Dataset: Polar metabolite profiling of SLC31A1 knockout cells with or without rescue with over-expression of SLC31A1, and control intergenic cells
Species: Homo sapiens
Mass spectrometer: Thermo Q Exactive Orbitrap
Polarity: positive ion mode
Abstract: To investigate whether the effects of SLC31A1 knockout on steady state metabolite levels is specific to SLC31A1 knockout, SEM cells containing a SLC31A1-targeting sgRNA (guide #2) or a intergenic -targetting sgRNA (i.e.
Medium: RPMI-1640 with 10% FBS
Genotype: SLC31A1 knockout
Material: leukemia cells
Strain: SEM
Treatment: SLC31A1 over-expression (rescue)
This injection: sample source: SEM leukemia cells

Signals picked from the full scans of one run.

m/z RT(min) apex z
114.103 0.09 1.1e6 -
167.129 0.09 8.8e5 -
101.107 0.09 8.7e5 -
140.118 0.09 8.1e5 -
152.118 0.09 6.3e5 -
155.129 0.09 4.2e5 -
154.134 0.09 3.2e5 -
233.915 0.19 7.9e5 -
235.913 0.19 7.3e5 -
103.955 0.21 3.5e5 -
175.148 0.24 1.8e5 -
230.115 0.41 2.3e5 -
86.084 0.46 8.2e5 -
86.079 0.49 1.3e6 -
174.103 0.51 2.7e5 -
158.118 0.51 2.0e5 -
243.207 0.51 1.8e5 -
141.077 0.56 3.1e6 -
102.066 0.56 3.0e6 -
130.097 0.56 3.0e6 -
156.077 0.56 2.9e6 -
194.104 0.56 2.9e6 -
208.119 0.56 2.8e6 -
123.066 0.56 2.8e6 -
144.113 0.56 2.8e6 -
148.087 0.56 2.7e6 -
205.108 0.56 2.7e6 1
116.082 0.56 2.7e6 -
206.104 0.56 2.7e6 1
142.097 0.56 2.6e6 -
191.093 0.56 2.5e6 1
176.093 0.56 2.5e6 -
165.077 0.56 2.5e6 -
131.081 0.56 2.4e6 -
99.055 0.56 2.4e6 -
232.119 0.56 2.4e6 -
217.120 0.56 2.3e6 -
188.093 0.56 2.3e6 1
164.082 0.56 2.3e6 -
216.124 0.56 2.2e6 -
